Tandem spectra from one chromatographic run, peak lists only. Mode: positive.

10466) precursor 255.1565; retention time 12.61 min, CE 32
84.9597 81
194.9976 22
196.9198 19
208.9791 27
213.0103 35
222.9936 37
223.1693 24
240.9381 18
241.0035 24
255.1560 100

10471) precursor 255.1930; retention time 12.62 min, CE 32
84.9598 100
195.0008 24
196.9200 27
208.9797 33
213.0099 48
222.9941 49
223.1693 26
226.9893 21
240.9394 20
241.0035 29

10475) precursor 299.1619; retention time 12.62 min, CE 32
80.9479 41
84.9602 68
254.8499 46
255.8584 39
272.8540 47
281.0495 53
281.2266 34
285.0312 100
285.1338 34
285.8606 59

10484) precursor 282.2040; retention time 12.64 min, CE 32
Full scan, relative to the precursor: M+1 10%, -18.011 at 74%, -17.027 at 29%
80.9480 3
84.9598 3
134.0959 2
250.1778 100
250.2371 3

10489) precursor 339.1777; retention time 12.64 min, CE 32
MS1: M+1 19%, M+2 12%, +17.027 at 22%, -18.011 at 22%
62.9819 100
202.8727 36
218.8656 16
219.8731 11
220.8814 26
304.9419 16
310.9298 38
311.0469 23
322.9510 21
328.9434 21

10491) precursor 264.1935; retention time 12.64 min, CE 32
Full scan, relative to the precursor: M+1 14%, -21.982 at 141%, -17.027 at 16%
55.9347 3
84.9594 6
146.9765 4
202.9864 3
209.8853 3
220.9974 6
227.9518 4
251.0100 3
264.1947 100

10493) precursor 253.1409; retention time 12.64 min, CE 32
84.9597 44
98.9842 100
163.0066 9
175.0050 11
221.0107 9
221.1523 13
238.8688 9
238.9471 20
239.0237 10
253.1408 47

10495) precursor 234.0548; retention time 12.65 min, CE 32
55.9348 26
84.9601 32
90.9480 27
142.9795 24
145.0491 80
173.0487 18
174.0527 72
201.0424 20
202.0483 100
220.0291 26

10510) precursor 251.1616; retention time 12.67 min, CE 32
84.9600 8
98.9842 100
161.0122 14
173.0107 23
174.9906 7
188.9709 11
206.9793 19
218.9797 9
219.0185 6
236.9942 11

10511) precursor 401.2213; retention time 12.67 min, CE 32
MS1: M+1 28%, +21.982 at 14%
221.0858 5
239.0951 13
241.0753 3
257.1056 11
259.0837 2
333.1733 4
351.1834 3
369.1946 100
387.2054 40
401.2242 5

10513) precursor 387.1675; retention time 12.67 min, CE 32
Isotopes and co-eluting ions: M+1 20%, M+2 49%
170.9944 7
173.0112 8
174.9900 17
185.0103 5
189.0061 14
239.0555 21
275.0776 6
369.1961 17
385.1486 5
387.1661 100

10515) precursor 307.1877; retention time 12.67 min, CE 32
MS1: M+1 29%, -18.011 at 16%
80.9474 2
84.9603 2
120.9461 2
202.8713 2
204.8745 2
218.8692 2
220.8818 2
261.1105 2
278.8492 2
307.1888 100

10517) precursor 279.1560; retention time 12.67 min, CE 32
84.9600 29
149.0237 75
208.8831 15
214.9196 13
217.0000 15
218.8671 14
232.9282 26
233.0704 24
235.0106 14
279.1599 100

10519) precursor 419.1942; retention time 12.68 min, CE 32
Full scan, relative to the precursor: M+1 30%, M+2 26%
100.9448 4
170.9957 6
174.9905 6
189.0060 6
239.0579 10
263.9855 5
280.9527 5
387.1665 100
405.1779 10

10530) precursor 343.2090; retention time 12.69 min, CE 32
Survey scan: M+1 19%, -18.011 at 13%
84.9600 2
311.1124 4
329.1188 1
343.2094 100

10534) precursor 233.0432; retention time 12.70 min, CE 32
84.9598 21
99.0805 10
100.9913 9
155.0380 26
173.0486 83
189.0163 9
191.0588 17
201.0451 100
205.0107 15
219.0280 26

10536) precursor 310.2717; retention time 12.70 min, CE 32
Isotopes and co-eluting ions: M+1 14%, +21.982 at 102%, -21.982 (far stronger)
84.9598 28
149.0598 3
208.8837 5
209.8818 4
220.8817 3
241.0381 7
263.8924 3
284.8810 3
297.0634 12
310.2720 100

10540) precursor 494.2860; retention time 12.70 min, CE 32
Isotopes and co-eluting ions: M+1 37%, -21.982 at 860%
80.9484 12
272.0742 15
291.7550 12
302.8026 16
333.2654 11
350.1521 22
383.2199 13
494.2834 100

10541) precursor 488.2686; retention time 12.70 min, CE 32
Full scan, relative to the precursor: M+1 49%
161.1335 25
199.0201 25
254.2021 73
255.2105 100
324.1229 24
376.1678 54
424.1024 54
438.1147 46
442.1192 22
470.2567 25

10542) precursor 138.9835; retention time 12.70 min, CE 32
75.6435 77
103.1121 93
110.4044 100

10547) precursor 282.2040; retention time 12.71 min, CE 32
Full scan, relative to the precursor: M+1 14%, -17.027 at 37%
80.9483 3
84.9597 6
86.0859 3
165.0912 9
166.0941 9
195.8738 3
197.8903 3
250.1779 100
250.2384 4

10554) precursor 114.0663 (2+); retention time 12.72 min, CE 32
55.0182 7
68.0494 16
69.0700 27
79.0543 25
82.0287 35
86.0598 13
86.0710 11
96.0805 25
97.0649 8
114.0664 100

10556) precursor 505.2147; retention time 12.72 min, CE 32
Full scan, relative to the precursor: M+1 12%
136.9213 69
154.9318 70
172.9429 57
186.9584 57
190.9530 19
204.9701 27
347.1880 15
409.1454 16
427.1469 100
445.1561 97

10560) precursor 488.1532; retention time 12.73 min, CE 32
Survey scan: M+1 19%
80.9485 32
103.9649 34
117.0470 32
148.0029 33
162.1078 34
254.2031 90
255.2108 100
376.1649 43
424.0947 59
438.1183 39

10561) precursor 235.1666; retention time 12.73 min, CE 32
84.9604 88
158.9072 55
163.0299 65
175.1480 70
179.1082 48
189.0469 92
203.0547 45
206.9285 79
207.0564 100
221.0284 47

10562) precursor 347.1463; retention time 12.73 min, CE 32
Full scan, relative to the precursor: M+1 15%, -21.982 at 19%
80.9472 4
206.9265 4
274.1589 3
303.1534 9
347.1432 100

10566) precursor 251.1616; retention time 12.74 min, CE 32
80.9482 9
84.9601 11
98.9843 100
161.0118 16
173.0116 28
188.9696 13
206.9806 21
219.0175 9
219.0568 9
236.9920 16

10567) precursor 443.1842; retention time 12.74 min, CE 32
62.8867 4
142.9389 100

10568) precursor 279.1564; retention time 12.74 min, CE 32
84.9598 100
149.0238 64
208.8802 14
217.0005 17
232.9274 19
233.0681 18
235.0116 15
241.0382 17
265.9383 12
279.1580 94

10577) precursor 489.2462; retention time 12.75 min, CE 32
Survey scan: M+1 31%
80.9481 24
199.0208 100
313.2123 39
489.2501 70

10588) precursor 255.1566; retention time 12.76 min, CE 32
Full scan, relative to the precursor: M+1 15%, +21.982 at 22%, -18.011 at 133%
84.9598 55
139.0726 13
195.0002 15
196.9590 10
208.9791 16
213.0104 25
222.9947 27
240.9404 13
241.0078 17
255.1593 100

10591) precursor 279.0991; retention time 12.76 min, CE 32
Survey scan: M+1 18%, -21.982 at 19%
80.9476 7
84.9599 19
149.0237 39
214.9174 7
217.0013 13
232.9264 13
233.0704 9
235.0124 7
251.0797 7
279.0978 100

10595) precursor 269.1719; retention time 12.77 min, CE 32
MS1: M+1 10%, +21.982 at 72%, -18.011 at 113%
84.9593 17
139.0731 10
173.0489 10
175.0444 9
195.1020 92
210.9365 27
222.8971 15
237.1487 100
240.9132 11
255.9707 11

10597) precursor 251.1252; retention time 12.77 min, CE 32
98.9843 100
99.0804 10
161.0115 21
173.0118 32
174.9926 9
188.9694 13
206.9788 25
219.0173 13
219.0576 9
236.9929 13

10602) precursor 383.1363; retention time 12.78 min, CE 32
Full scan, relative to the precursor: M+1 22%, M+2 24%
80.9482 21
124.9123 19
193.0182 25
211.0288 35
221.0211 28
233.2311 20
249.0786 44
277.0864 29
351.1516 32
369.1171 100

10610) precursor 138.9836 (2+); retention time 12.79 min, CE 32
103.8800 92
108.7124 99
111.9827 100

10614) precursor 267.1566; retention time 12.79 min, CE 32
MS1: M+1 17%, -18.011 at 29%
80.9475 3
83.9583 2
84.9588 4
106.9627 4
123.0796 3
155.0317 29
206.9259 4
209.1119 3
267.1539 100

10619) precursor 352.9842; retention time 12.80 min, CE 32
271.1272 52
274.9794 100

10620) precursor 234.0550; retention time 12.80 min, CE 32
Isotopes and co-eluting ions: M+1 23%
55.9348 31
84.9601 35
90.9472 37
102.9477 27
142.9800 25
145.0496 98
156.0407 25
174.0515 65
202.0482 100
220.0289 37

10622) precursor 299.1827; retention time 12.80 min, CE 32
84.9599 8
254.8548 5
255.8591 7
272.8568 6
281.0537 7
283.0435 6
285.0270 8
285.1365 11
285.8626 7
299.1853 100

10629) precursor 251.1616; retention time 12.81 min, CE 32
80.9475 9
84.9594 16
98.9844 100
99.0799 13
161.0102 29
173.0111 42
188.9687 15
206.9795 29
219.0165 13
236.9897 22

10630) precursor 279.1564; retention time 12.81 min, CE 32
80.9478 25
84.9595 49
149.0235 98
208.8840 20
217.0014 23
232.9289 40
233.0699 25
235.0096 28
250.8473 19
279.1581 100

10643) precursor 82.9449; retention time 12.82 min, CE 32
55.0546 100
56.0499 38
82.9447 15

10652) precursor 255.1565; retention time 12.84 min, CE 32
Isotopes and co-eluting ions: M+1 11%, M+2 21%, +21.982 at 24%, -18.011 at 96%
84.9598 100
139.0727 23
164.9889 24
194.9998 24
208.9781 41
213.0110 50
222.9945 53
226.9820 26
241.0050 33
255.1599 97

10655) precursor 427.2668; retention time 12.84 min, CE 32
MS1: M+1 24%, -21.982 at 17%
106.8077 1
346.7448 1
354.8120 1
427.2672 100

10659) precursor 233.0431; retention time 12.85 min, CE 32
84.9597 22
99.0804 11
100.9907 10
155.0382 28
173.0485 79
189.0167 10
191.0593 17
201.0452 100
205.0102 15
219.0275 26

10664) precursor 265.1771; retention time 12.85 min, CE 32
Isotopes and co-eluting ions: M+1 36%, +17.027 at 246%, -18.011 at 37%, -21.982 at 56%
84.9604 60
146.9745 46
190.9878 30
202.9863 90
206.8685 32
220.9970 100
227.9521 40
232.9959 33
237.9095 62
251.0076 59

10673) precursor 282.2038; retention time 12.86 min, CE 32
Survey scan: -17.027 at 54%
84.9592 7
134.0972 4
250.1775 100
250.2373 3
253.8814 6

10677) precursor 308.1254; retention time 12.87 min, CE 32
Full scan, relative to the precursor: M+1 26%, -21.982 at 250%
72.9371 5
80.9476 6
83.0853 5
84.9596 6
190.8728 8
208.8830 12
218.8677 6
236.8793 4
262.8924 8
308.1237 100

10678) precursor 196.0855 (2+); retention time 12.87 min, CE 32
71.9293 9
72.9375 9
89.9400 19
105.9349 64
117.9344 25
118.9425 7
131.9491 26
149.9611 100
163.9770 14
167.9713 9

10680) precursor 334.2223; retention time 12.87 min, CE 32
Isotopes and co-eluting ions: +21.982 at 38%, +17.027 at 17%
76.9121 71
84.9593 60
134.0839 75
274.9358 98
334.2244 100

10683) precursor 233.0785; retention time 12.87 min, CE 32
84.9597 20
99.0804 10
100.9908 9
155.0379 26
173.0486 79
189.0157 10
191.0589 14
201.0452 100
205.0109 15
219.0200 28

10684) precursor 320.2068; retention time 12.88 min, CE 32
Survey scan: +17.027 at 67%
84.9609 24
197.9991 27
202.8707 38
203.8755 62
204.8799 29
219.8701 58
220.8813 35
221.8838 100
305.9451 56
306.9382 26

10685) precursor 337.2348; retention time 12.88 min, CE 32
190.8710 23
202.8718 60
208.8836 46
218.8674 100
220.8822 61
249.1408 21
290.9600 20
308.8981 26
308.9754 23
322.9210 37

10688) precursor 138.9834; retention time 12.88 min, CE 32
84.2212 99
93.0135 100

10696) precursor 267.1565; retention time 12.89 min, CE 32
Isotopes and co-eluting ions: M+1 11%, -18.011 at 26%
57.0691 2
80.9466 3
84.9585 5
95.0838 2
106.9627 4
196.9070 3
220.9497 4
235.1651 6
240.9613 2
267.1527 100

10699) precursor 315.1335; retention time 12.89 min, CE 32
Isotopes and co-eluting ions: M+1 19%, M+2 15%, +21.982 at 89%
146.0611 12
164.0703 100
255.0760 11
265.1081 13
268.8670 10
273.0867 42
283.1191 45
297.1251 14
301.0597 13
301.1316 60

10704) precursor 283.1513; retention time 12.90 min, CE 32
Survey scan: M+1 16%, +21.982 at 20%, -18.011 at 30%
51.9985 3
80.9483 4
84.9599 13
185.1879 3
238.8721 4
251.1820 14
269.8887 4
283.1517 100

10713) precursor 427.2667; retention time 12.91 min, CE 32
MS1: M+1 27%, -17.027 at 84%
80.9484 5
100.9302 3
397.4089 3
427.2678 100

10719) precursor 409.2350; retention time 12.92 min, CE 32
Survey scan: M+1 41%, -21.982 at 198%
50.2868 4
66.5115 4
311.7603 4
409.2387 100

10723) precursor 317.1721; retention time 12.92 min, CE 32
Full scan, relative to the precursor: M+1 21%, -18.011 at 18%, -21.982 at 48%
84.9599 14
106.0873 8
200.8792 11
201.0439 29
215.1412 9
216.8718 8
218.8893 14
271.1026 9
302.9496 12
317.1754 100

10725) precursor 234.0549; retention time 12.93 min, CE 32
55.9349 17
72.9372 25
84.9599 38
142.9797 24
145.0498 82
173.0493 24
174.0525 42
201.0457 16
202.0488 100
220.0291 26

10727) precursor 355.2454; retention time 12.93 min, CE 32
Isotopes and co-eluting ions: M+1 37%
159.1170 100
213.1658 63
285.0101 65

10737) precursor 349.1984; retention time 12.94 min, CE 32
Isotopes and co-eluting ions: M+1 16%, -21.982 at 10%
139.0150 1
272.9818 3
349.1973 100

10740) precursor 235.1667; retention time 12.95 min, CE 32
84.9596 83
106.9637 47
140.8953 48
145.0183 46
163.0285 59
179.1056 58
189.0443 99
206.9266 100
207.0534 97
220.9046 44

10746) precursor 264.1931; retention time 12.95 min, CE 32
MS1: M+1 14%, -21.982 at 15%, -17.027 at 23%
72.9371 24
84.9596 44
96.9380 25
129.1257 16
146.9754 42
208.8820 24
220.9951 36
232.1699 100
249.9091 20

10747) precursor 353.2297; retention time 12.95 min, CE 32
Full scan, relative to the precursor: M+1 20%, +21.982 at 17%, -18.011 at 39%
64.9820 2
80.9471 4
274.9796 4
353.2328 100

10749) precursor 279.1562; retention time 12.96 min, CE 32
80.9478 18
84.9598 44
149.0237 100
208.8838 20
217.0001 24
232.9252 29
233.0687 27
235.0113 25
247.0095 18
279.1536 66

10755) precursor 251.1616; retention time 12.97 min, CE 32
98.9843 100
99.0799 13
161.0111 28
173.0119 49
188.9694 19
206.9804 29
219.0163 12
219.0563 13
236.9915 14
251.1655 70

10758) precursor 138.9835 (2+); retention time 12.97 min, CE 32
62.6851 85
64.0729 93
106.1197 100
107.4986 81

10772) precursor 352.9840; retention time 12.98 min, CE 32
80.9483 31
271.1663 25
335.2256 32
352.9883 100

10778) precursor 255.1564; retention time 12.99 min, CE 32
84.9598 100
145.0176 38
163.0276 37
181.1227 28
194.9989 26
199.1329 30
208.9786 38
213.0095 49
222.9943 53
241.0039 35

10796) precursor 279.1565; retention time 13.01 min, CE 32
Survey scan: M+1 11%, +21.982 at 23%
80.9482 8
84.9602 16
149.0235 45
208.8862 11
216.9988 9
232.9282 14
233.0699 11
235.0133 14
247.0118 8
279.1595 100

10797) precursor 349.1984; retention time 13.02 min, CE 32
139.0157 21
272.9811 100
335.8445 15

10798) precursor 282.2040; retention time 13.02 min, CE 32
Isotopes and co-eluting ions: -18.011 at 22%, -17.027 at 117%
84.9596 8
250.1777 100
253.8802 5

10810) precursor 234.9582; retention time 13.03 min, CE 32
57.0704 53
84.9598 97
106.9644 57
140.8950 62
145.0178 51
158.9056 55
188.9163 55
189.0445 100
206.9271 89
207.0551 81

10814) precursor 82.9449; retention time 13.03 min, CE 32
55.0545 100
56.0497 60

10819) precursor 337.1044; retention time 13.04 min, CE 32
202.8733 40
208.8850 26
218.8680 82
220.8848 45
258.8654 26
290.9641 20
308.8982 18
308.9734 23
322.9228 30
337.1006 100

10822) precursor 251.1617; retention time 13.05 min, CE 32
98.9844 100
161.0110 35
173.0109 49
173.0436 13
188.9698 25
191.0188 14
191.0585 15
206.9787 34
219.0168 21
236.9928 20

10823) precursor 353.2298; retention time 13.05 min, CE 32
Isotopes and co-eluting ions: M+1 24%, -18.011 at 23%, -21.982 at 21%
266.9859 1
274.9760 1
306.9339 1
353.2300 100

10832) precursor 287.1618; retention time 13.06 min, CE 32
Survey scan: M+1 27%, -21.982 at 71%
84.9601 94
196.9580 17
202.8734 27
218.8692 29
220.8846 71
240.8712 40
245.1087 21
258.8820 39
273.0950 20
287.1588 100

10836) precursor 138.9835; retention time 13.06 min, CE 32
75.2396 100

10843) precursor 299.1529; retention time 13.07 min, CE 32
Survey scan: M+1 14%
84.9596 4
211.1011 8
237.1159 3
253.1109 4
255.1259 6
267.1271 31
285.0238 2
285.1376 100

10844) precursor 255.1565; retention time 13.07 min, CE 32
84.9598 100
139.0726 17
164.9896 21
194.9995 22
208.9794 36
213.0107 40
222.9943 49
226.9837 24
241.0063 34
255.1600 53

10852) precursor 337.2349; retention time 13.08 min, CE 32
190.8743 21
202.8741 51
208.8851 44
218.8679 100
220.8837 58
235.0656 38
253.0713 56
281.0723 37
322.9090 25
323.1369 70

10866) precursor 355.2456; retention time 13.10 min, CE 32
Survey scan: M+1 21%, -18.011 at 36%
80.9482 3
113.9616 3
126.8880 3
139.0744 9
239.1631 11
271.0516 4
309.1058 5
327.1144 5
334.3647 3
355.2501 100

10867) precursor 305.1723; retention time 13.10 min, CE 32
67.9346 20
201.8661 26
202.8733 65
203.8783 22
218.8684 93
219.8760 34
220.8842 100
234.9001 21
290.9633 30
291.1544 22

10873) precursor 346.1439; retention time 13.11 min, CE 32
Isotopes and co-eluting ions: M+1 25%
55.9346 52
219.8673 37
282.0916 59
297.9471 65
314.1148 100

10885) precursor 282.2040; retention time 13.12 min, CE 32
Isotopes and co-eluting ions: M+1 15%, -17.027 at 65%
57.9912 3
84.9600 5
208.8795 3
250.1779 100
253.8806 6

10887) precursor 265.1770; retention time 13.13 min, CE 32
84.9598 67
146.9738 53
190.9858 50
202.9862 78
220.9947 100
227.9534 64
232.9951 48
236.9547 40
237.9073 47
251.0138 56

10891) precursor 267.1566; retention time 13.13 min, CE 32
80.9480 52
84.9596 39
95.0844 27
106.9650 42
222.8837 47
253.1382 32
267.1527 100

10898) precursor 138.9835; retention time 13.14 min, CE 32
54.3577 100
54.8371 88
62.9350 86
66.7067 91
103.2331 95

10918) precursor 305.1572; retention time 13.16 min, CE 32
51.9402 16
67.9349 22
201.8661 27
202.8731 69
203.8791 22
218.8683 93
219.8731 32
220.8842 100
276.8542 15
290.9647 24

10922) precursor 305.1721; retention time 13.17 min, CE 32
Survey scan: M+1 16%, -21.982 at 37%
67.9350 5
201.8649 5
202.8732 13
203.8793 4
218.8684 19
219.8751 7
220.8840 23
276.8533 3
290.9649 7
305.1681 100

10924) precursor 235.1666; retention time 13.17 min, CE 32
84.9602 78
106.9644 45
140.8963 52
145.0175 35
163.0287 55
179.1074 34
189.0445 63
203.0580 32
206.9274 69
207.0550 100

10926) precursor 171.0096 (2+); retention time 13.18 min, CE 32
72.0445 10
74.9309 19
78.9308 9
89.0709 19
95.9334 19
106.9570 14
108.9415 56
110.9569 71
156.9626 13
157.0181 100

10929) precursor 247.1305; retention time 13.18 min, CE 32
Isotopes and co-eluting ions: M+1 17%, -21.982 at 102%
84.9599 28
158.9283 28
171.0062 36
189.0167 44
201.0136 31
203.0337 31
215.0325 24
219.0266 86
232.9295 30
233.0428 100

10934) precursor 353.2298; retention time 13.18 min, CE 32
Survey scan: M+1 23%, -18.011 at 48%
80.9483 4
122.8869 3
172.8464 3
281.1712 3
353.2333 100

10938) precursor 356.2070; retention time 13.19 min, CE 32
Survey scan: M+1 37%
80.9476 10
86.0961 37
145.1023 16
310.2613 21
356.2044 100

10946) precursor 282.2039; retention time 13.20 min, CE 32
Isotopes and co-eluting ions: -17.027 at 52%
80.9475 5
82.9446 4
84.9597 8
174.1024 5
250.1239 6
250.1783 100
253.8803 8
268.0719 6

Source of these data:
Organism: Homo sapiens
Acquired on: Thermo Q Exactive HF-X Orbitrap
This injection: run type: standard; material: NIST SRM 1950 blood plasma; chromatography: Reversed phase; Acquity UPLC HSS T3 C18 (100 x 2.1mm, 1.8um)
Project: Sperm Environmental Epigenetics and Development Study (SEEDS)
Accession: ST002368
